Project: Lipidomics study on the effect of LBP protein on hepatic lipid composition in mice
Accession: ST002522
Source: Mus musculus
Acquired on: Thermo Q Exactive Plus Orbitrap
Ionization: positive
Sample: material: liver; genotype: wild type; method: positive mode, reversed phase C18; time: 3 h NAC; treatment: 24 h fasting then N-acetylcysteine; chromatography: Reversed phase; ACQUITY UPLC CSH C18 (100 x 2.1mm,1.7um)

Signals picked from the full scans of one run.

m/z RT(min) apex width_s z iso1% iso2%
879.8184 16.18 5.6e6 67 - - -
1422.0216 16.18 3.6e6 11 - - -
1475.0580 16.18 1.8e6 10 - - -
916.8314 16.20 1.2e7 5 - - -
930.8451 16.20 1.0e7 5 1 60 -
211.6850 16.20 4.8e6 5 - - -
573.4858 16.20 3.2e6 6 - - -
1458.0270 16.20 7.3e5 12 - - -
824.7490 16.22 7.1e6 7 1 47 -
796.7154 16.22 4.7e6 7 1 55 -
218.4464 16.24 1.1e7 6 - - -
929.8334 16.24 9.2e6 10 - - -
893.6988 16.24 6.1e6 9 1 58 -
873.2378 16.24 3.8e6 8 - - -
1732.4587 16.24 1.9e6 9 - - -
873.8511 16.26 1.2e7 5 - - -
224.9431 16.26 1.1e7 6 - - -
1727.5026 16.26 8.8e6 5 1 119 87
224.6995 16.26 8.7e6 6 - - -
1753.5202 16.26 7.1e6 3 1 126 72
899.8901 16.26 6.9e6 5 - - -
899.6815 16.26 6.0e6 7 - - -
224.9503 16.26 5.8e6 6 - - -
881.7566 16.26 5.0e6 6 1 62 -
939.8118 16.26 4.2e6 20 - - -
969.8652 16.28 8.7e6 17 - - -
872.8482 16.28 7.3e6 9 - - -
714.6168 16.28 6.1e6 3 - - -
369.3506 16.28 4.7e6 6 - - -
905.7481 16.28 4.1e6 8 - - -
899.7026 16.28 2.9e6 10 - - -
774.7314 16.30 2.1e6 10 - - -
1006.8779 16.32 1.2e7 5 1 65 -
992.8626 16.32 1.1e7 3 1 46 -
927.7388 16.32 9.4e6 5 - - -
230.9432 16.32 3.9e6 3 - - -
1077.9277 16.32 3.2e6 6 1 65 -
1051.9145 16.32 2.5e6 7 1 79 -
964.8223 16.32 2.1e6 3 - - -
963.8125 16.32 1.9e6 7 - - -
1478.0043 16.32 1.1e6 8 - - -
1025.8975 16.33 2.4e6 5 1 44 -
511.4710 16.36 4.3e6 4 - - -
1495.0339 16.36 2.2e6 10 1 86 -
808.7377 16.36 1.5e6 5 - - -
282.2784 16.36 1.2e6 15 - - -
885.8455 16.36 9.9e5 12 - - -
237.4540 16.36 9.0e5 7 - - -
1470.0214 16.37 5.0e6 16 - - -
1423.0331 16.37 3.5e6 10 1 87 42
828.7786 16.37 2.5e6 5 - - -
975.8179 16.39 1.3e7 10 - - -
953.7556 16.39 5.9e6 8 1 70 -
1032.8934 16.39 3.9e6 8 1 70 -
1018.8800 16.39 3.7e6 8 1 75 -
931.8490 16.39 3.0e6 7 - - -
1449.0473 16.39 2.5e6 14 1 58 -
237.1964 16.39 2.2e6 8 - - -
865.7238 16.39 2.0e6 5 - - -
1004.8603 16.39 1.8e6 8 1 68 -
917.8342 16.39 1.8e6 8 - - -
1449.9702 16.39 1.7e6 14 1 86 -
237.4474 16.39 1.7e6 9 2 50 -
969.7292 16.39 1.6e6 7 - - -
787.6033 16.39 1.2e6 11 - - -
990.8411 16.39 1.2e6 5 - - -
1406.0077 16.39 1.2e6 9 - - -
783.5722 16.39 1.1e6 14 - - -
1003.8461 16.39 1.1e6 9 - - -
636.5542 16.39 9.7e5 12 - - -
1020.8928 16.42 3.4e6 6 1 44 -
1034.9087 16.42 3.3e6 6 1 69 -
1500.0679 16.42 1.6e6 11 - - -
764.5727 16.42 1.5e6 14 - - -
237.7000 16.42 1.3e6 8 - - -
628.5382 16.42 1.2e6 10 - - -
1432.0219 16.42 1.0e6 5 - - -
933.7959 16.42 9.1e5 5 - - -
891.7397 16.43 3.5e6 5 1 49 -
1010.9006 16.43 3.2e6 8 - - -
630.6187 16.43 2.1e6 4 - - -
826.7626 16.43 1.9e6 11 1 74 -
834.6001 16.43 1.8e6 11 1 45 -
880.7732 16.43 1.7e6 7 - - -
1475.0632 16.43 1.6e6 11 1 68 -
811.6025 16.43 1.5e6 13 - - -
221.6930 16.43 1.4e6 5 - - -
759.5722 16.43 1.3e6 11 - - -
991.8460 16.43 1.2e6 7 - - -
971.7407 16.43 8.8e5 7 - - -
769.5565 16.43 8.4e5 9 - - -
1458.0403 16.43 7.8e5 7 - - -
750.5578 16.43 6.5e5 8 - - -
940.8269 16.45 4.9e6 8 - - -
919.7138 16.45 3.6e6 11 1 60 29
908.7781 16.45 1.6e6 5 - - -
792.5520 16.45 1.1e6 14 - - -
968.8619 16.47 1.3e7 18 - - -
625.5190 16.47 2.3e6 7 - - -
662.5719 16.47 1.4e6 12 1 45 -
